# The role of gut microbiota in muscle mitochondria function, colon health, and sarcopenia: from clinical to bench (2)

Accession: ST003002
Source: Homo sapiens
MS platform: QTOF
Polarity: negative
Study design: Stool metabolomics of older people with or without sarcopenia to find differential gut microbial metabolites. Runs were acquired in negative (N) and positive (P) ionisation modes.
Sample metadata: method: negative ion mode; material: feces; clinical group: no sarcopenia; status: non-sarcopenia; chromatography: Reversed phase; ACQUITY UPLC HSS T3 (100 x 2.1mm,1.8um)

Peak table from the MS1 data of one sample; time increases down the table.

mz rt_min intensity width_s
256.822 5.53 4.9e2 63
541.293 5.53 2.9e2 2
378.156 5.54 6.1e2 5
157.087 5.54 3.2e2 4
363.942 5.54 2.5e2 6
313.108 5.55 8.4e2 6
405.264 5.55 5.1e2 2
386.171 5.56 3.6e2 2
391.187 5.57 2.9e2 4
227.128 5.58 1.1e3 4
339.156 5.58 4.5e2 2
376.103 5.58 4.4e2 5
259.155 5.58 3.1e2 9
197.930 5.58 2.7e2 9
312.136 5.59 7.4e2 3
437.000 5.59 6.3e2 2
438.998 5.59 4.8e2 2
401.024 5.59 4.2e2 2
279.159 5.60 6.8e2 4
319.190 5.60 6.6e2 3
273.076 5.60 1.1e3 4
349.167 5.61 4.7e2 11
197.118 5.61 4.6e2 3
118.919 5.62 3.3e2 2
367.211 5.63 4.4e2 15
172.994 5.64 1.1e3 4
253.827 5.64 4.0e2 55
261.170 5.64 3.6e2 16
216.880 5.64 2.6e2 6
207.066 5.65 4.8e2 2
218.006 5.65 3.1e2 5
194.956 5.65 4.5e2 39
173.013 5.65 3.6e2 22
181.123 5.66 5.0e2 2
327.217 5.66 4.9e2 10
466.264 5.66 4.7e2 6
138.019 5.66 3.0e2 4
222.952 5.67 1.2e3 24
127.113 5.67 1.0e3 33
225.113 5.67 9.3e2 3
257.175 5.68 3.6e2 20
127.871 5.68 3.5e2 15
261.813 5.68 3.1e2 10
442.189 5.69 7.0e2 3
383.153 5.69 4.9e2 4
403.102 5.69 3.5e2 2
281.247 5.69 3.0e2 4
211.000 5.69 2.7e2 4
413.256 5.70 6.6e2 4
440.275 5.70 5.8e2 4
429.886 5.70 5.6e2 3
373.186 5.70 3.5e2 2
431.883 5.71 5.9e2 4
403.925 5.73 5.4e2 3
220.095 5.73 3.8e2 2
115.040 5.73 2.8e2 5
401.927 5.74 6.2e2 3
218.079 5.74 6.1e2 3
409.220 5.74 4.7e2 4
286.103 5.74 4.5e2 2
187.095 5.74 3.4e2 4
364.940 5.75 1.0e3 4
366.937 5.75 7.9e2 3
160.110 5.75 5.4e2 3
428.174 5.75 5.0e2 4
443.255 5.75 6.6e2 3
203.094 5.75 4.3e2 2
262.058 5.75 3.5e2 2
412.179 5.75 3.2e2 4
125.097 5.76 4.7e2 2
445.189 5.76 4.2e2 7
393.276 5.76 2.7e2 6
201.802 5.77 9.9e2 127
363.942 5.77 3.1e2 12
283.117 5.77 2.8e2 2
331.248 5.78 7.5e2 3
255.159 5.78 3.5e2 13
443.174 5.79 4.3e2 3
211.000 5.79 3.8e2 4
254.949 5.79 2.8e2 4
405.263 5.79 1.3e3 3
441.239 5.79 4.3e2 2
119.037 5.79 3.4e2 8
216.880 5.80 3.0e2 3
183.139 5.81 7.5e2 3
515.286 5.83 4.2e2 5
107.050 5.84 4.1e2 2
189.056 5.84 3.7e2 3
461.948 5.84 9.3e2 3
395.080 5.84 9.2e2 3
253.123 5.84 7.7e2 3
595.231 5.84 6.5e2 2
342.097 5.84 6.3e2 4
485.219 5.84 5.4e2 7
158.847 5.84 4.5e2 61
319.095 5.84 4.2e2 3
383.152 5.85 8.1e2 4
513.342 5.86 4.8e2 3
514.283 5.87 1.1e3 6
489.295 5.87 3.6e2 2
119.037 5.87 3.0e2 2
443.254 5.88 7.0e2 4
484.272 5.88 4.0e2 2
411.235 5.88 3.0e2 4
441.240 5.88 2.9e2 2
414.210 5.89 5.1e2 7
387.190 5.89 4.8e2 5
211.134 5.89 4.8e2 5
454.097 5.89 4.8e2 4
222.835 5.91 3.8e2 5
508.327 5.92 5.9e2 2
313.144 5.93 5.9e2 3
605.295 5.93 5.7e2 5
277.143 5.93 5.4e2 2
125.874 5.93 4.0e2 8
257.175 5.94 5.8e2 10
258.819 5.94 4.0e2 9
110.984 5.94 2.6e2 3
188.137 5.95 7.9e2 25
179.841 5.95 3.5e2 9
255.160 5.95 2.7e2 8
517.243 5.96 1.1e3 3
301.201 5.96 7.3e2 3
166.866 5.96 3.9e2 9
311.998 5.96 3.6e2 8
255.066 5.97 4.8e2 4
241.144 5.97 4.8e2 97
417.922 5.97 4.3e2 2
302.066 5.98 1.3e3 3
381.945 5.98 1.0e3 4
213.092 5.98 8.8e2 4
300.050 5.98 6.8e2 5
256.072 5.98 5.2e2 2
405.042 5.98 3.5e2 2
351.217 5.98 3.2e2 4
383.943 5.99 6.1e2 3
281.175 6.00 1.2e3 3
413.199 6.00 1.1e3 4
344.170 6.00 4.8e2 3
317.150 6.00 4.1e2 2
217.850 6.00 3.4e2 6
173.013 6.00 3.3e2 9
257.139 6.02 7.6e2 3
256.822 6.02 4.5e2 10
335.091 6.03 4.1e2 3
397.204 6.04 4.1e2 3
275.185 6.04 2.4e2 5
265.120 6.04 5.6e2 2
327.112 6.05 9.4e2 3
349.093 6.05 8.1e2 3
481.275 6.05 7.8e2 2
497.242 6.05 6.8e2 2
393.979 6.05 6.4e2 3
292.139 6.05 5.3e2 2
336.103 6.05 4.4e2 3
519.223 6.05 4.2e2 2
348.058 6.05 4.2e2 3
303.068 6.06 8.4e2 3
365.059 6.06 8.1e2 3
185.154 6.06 5.7e2 3
267.100 6.06 4.3e2 2
358.003 6.06 4.2e2 3
183.139 6.07 4.1e2 7
224.826 6.09 4.6e2 56
186.121 6.09 3.1e2 2
495.331 6.10 6.0e2 4
442.280 6.10 5.5e2 8
487.235 6.10 5.5e2 14
311.998 6.10 3.7e2 9
158.847 6.10 3.7e2 4
471.286 6.10 3.5e2 3
405.264 6.10 3.4e2 3
125.873 6.11 2.8e2 2
359.076 6.12 7.0e2 4
498.288 6.12 6.2e2 9
269.137 6.12 4.1e2 5
275.185 6.12 2.9e2 4
443.256 6.13 1.1e3 3
220.846 6.13 5.3e2 65
177.845 6.14 3.2e2 9
371.189 6.14 9.5e2 5
520.908 6.14 3.2e2 4
179.841 6.15 3.4e2 8
255.159 6.15 3.4e2 7
166.865 6.16 4.2e2 36
257.174 6.16 4.0e2 5
298.144 6.18 4.6e2 3
217.850 6.19 4.7e2 32
317.149 6.19 3.4e2 3
981.015 6.19 3.5e2 28
222.831 6.20 5.4e2 51
187.097 6.20 3.9e2 6
443.209 6.20 3.6e2 3
285.124 6.21 1.1e3 3
405.263 6.21 1.0e3 4
125.874 6.21 3.4e2 12
589.301 6.22 1.0e3 30
257.168 6.22 5.7e2 3
515.227 6.22 5.0e2 2
543.295 6.22 4.1e2 2
525.251 6.22 3.7e2 3
335.221 6.23 8.2e2 3
347.185 6.23 6.3e2 3
332.125 6.23 5.6e2 2
258.819 6.23 4.2e2 34
186.121 6.23 2.7e2 4
303.195 6.24 5.4e2 2
249.015 6.24 3.6e2 3
158.847 6.25 2.7e2 2
101.002 6.26 3.0e2 11
216.953 6.26 2.6e2 5
253.827 6.27 4.4e2 21
182.930 6.27 3.1e2 10
141.017 6.28 1.3e3 125
256.822 6.28 4.2e2 51
110.984 6.28 3.3e2 2
197.930 6.28 2.8e2 7
257.175 6.30 5.9e2 5
427.178 6.31 8.5e2 4
179.841 6.31 3.5e2 5
405.263 6.32 7.1e2 3
520.908 6.32 3.2e2 7
119.947 6.33 4.8e2 130
477.284 6.33 3.8e2 2
192.958 6.34 1.1e3 107
255.160 6.34 3.4e2 5
201.108 6.34 3.3e2 3
393.227 6.34 2.9e2 3
194.956 6.35 4.2e2 55
141.128 6.36 8.7e2 35
470.229 6.36 5.6e2 9
467.210 6.36 3.7e2 3
524.339 6.37 3.8e2 3
110.984 6.38 3.8e2 4
463.305 6.38 3.7e2 2
270.974 6.38 3.1e2 10
231.159 6.40 3.7e2 7
367.157 6.42 1.1e3 4
215.129 6.43 5.4e2 3
317.150 6.43 7.6e2 5
263.128 6.43 4.5e2 2
173.013 6.43 4.4e2 70
285.124 6.43 4.0e2 4
444.295 6.46 4.8e2 3
143.991 6.46 3.5e2 6
435.285 6.47 3.3e2 5
603.280 6.48 3.3e2 6
443.184 6.48 3.3e2 3
201.108 6.48 3.2e2 3
103.977 6.48 3.2e2 12
981.015 6.49 3.2e2 17
634.889 6.50 2.6e2 3
505.327 6.51 7.7e2 3
145.865 6.51 3.4e2 13
554.315 6.52 4.3e2 5
393.228 6.53 3.3e2 3
290.142 6.53 2.6e2 2
364.938 6.53 3.7e2 3
768.863 6.53 2.8e2 3
200.137 6.53 2.8e2 6
444.296 6.56 4.9e2 3
335.141 6.57 8.5e2 3
209.904 6.57 4.0e2 4
472.244 6.58 3.8e2 5
401.301 6.58 3.8e2 2
337.138 6.58 3.0e2 2
197.117 6.58 3.8e2 2
417.321 6.60 1.2e3 75
395.243 6.60 3.0e2 2
183.139 6.60 2.3e2 3
467.300 6.61 3.9e2 2
397.204 6.62 6.7e2 5
182.930 6.62 3.3e2 8
243.160 6.62 2.3e2 3
387.253 6.63 6.5e2 3
499.917 6.63 3.0e2 6
283.152 6.64 3.1e2 7
158.939 6.66 3.0e2 7
187.133 6.66 3.0e2 3
369.173 6.66 2.6e2 5
209.903 6.67 4.3e2 4
389.269 6.68 1.1e3 4
520.326 6.68 7.3e2 3
405.262 6.68 5.0e2 4
240.060 6.68 4.7e2 2
217.850 6.68 4.3e2 4
393.227 6.68 3.0e2 3
616.333 6.68 4.5e2 2
470.228 6.68 3.8e2 4
500.321 6.69 9.5e2 3
255.124 6.69 6.0e2 9
443.255 6.70 3.9e2 3
229.181 6.70 3.0e2 3
353.102 6.71 3.5e2 2
143.991 6.71 2.9e2 6
634.888 6.71 2.6e2 9
257.175 6.72 3.2e2 10
200.138 6.73 4.2e2 11
243.159 6.73 3.7e2 3
467.210 6.73 3.7e2 3
198.907 6.73 6.6e2 65
499.916 6.74 2.8e2 7
445.306 6.76 4.1e2 2
191.858 6.76 3.3e2 7
425.246 6.77 3.9e2 3
171.102 6.77 3.3e2 8
389.269 6.78 1.1e3 5
217.850 6.78 3.6e2 13
166.865 6.78 3.5e2 6
189.861 6.78 3.2e2 7
499.291 6.78 3.2e2 3
983.989 6.78 4.0e2 167
463.305 6.78 4.0e2 3
197.930 6.78 3.0e2 7
194.990 6.78 2.2e2 3
492.331 6.79 4.6e2 2
179.841 6.80 3.2e2 5
210.950 6.81 1.0e3 57
195.933 6.81 9.2e2 59
243.790 6.81 2.8e2 6
981.016 6.81 2.8e2 5
269.175 6.81 2.5e2 3
211.946 6.82 1.0e3 57
218.006 6.82 2.9e2 13
199.902 6.83 3.7e2 15
393.227 6.84 5.1e2 5
414.176 6.85 5.1e2 4
143.991 6.85 4.7e2 3
260.946 6.85 3.0e2 5
227.128 6.86 3.4e2 3
145.865 6.86 3.2e2 29
506.310 6.87 5.6e2 3
397.167 6.87 5.4e2 9
445.252 6.88 4.9e2 3
470.275 6.88 4.9e2 4
473.287 6.88 4.5e2 2
476.262 6.88 4.2e2 2
1033.522 6.88 2.6e2 4
451.305 6.89 1.0e3 3
554.122 6.89 6.9e2 3
552.125 6.89 6.6e2 3
487.272 6.89 3.4e2 2
182.930 6.89 3.3e2 7
449.243 6.89 2.9e2 2
496.026 6.90 3.8e2 2
418.323 6.90 3.6e2 11
371.163 6.91 5.8e2 3
311.184 6.91 3.0e2 2
141.129 6.91 3.0e2 4
549.378 6.92 1.1e3 3
187.134 6.92 9.1e2 4
393.276 6.92 7.4e2 8
525.333 6.92 6.9e2 4
304.158 6.92 5.9e2 5
157.087 6.92 5.0e2 9
479.300 6.93 7.0e2 5
448.305 6.95 4.9e2 2
297.150 6.96 1.2e3 2
360.144 6.96 8.4e2 3
529.868 6.96 2.7e2 5
449.290 6.97 5.0e2 2
528.315 6.97 4.5e2 3
377.233 6.97 4.4e2 3
501.297 6.97 4.2e2 2
222.830 6.97 3.8e2 2
256.821 6.97 2.5e2 2
259.123 6.98 1.2e3 2
425.245 6.98 5.8e2 2
146.061 6.98 4.4e2 4
162.056 6.98 2.7e2 3
143.108 6.99 1.2e3 3
285.206 7.00 8.2e2 3
101.002 7.00 3.9e2 25
155.144 7.01 9.8e2 37
492.331 7.01 7.3e2 3
224.826 7.02 3.5e2 15
652.295 7.02 3.3e2 3
410.228 7.02 6.0e2 6
222.830 7.02 4.2e2 22
347.222 7.02 2.8e2 2
199.902 7.02 2.8e2 5
229.144 7.03 8.3e2 3
405.263 7.03 5.8e2 2
239.165 7.03 3.7e2 2
428.218 7.04 3.9e2 8
255.065 7.04 3.3e2 2
650.865 7.04 3.0e2 9
529.866 7.05 3.0e2 2
361.201 7.06 5.6e2 3
315.253 7.06 5.2e2 3
554.122 7.07 8.6e2 4
407.278 7.07 3.4e2 5
552.125 7.07 1.1e3 3
476.262 7.07 8.4e2 4
449.243 7.07 7.0e2 3
454.280 7.07 4.8e2 3
511.235 7.07 4.0e2 3
556.119 7.07 4.0e2 3
157.092 7.07 2.5e2 4
487.272 7.08 6.7e2 4
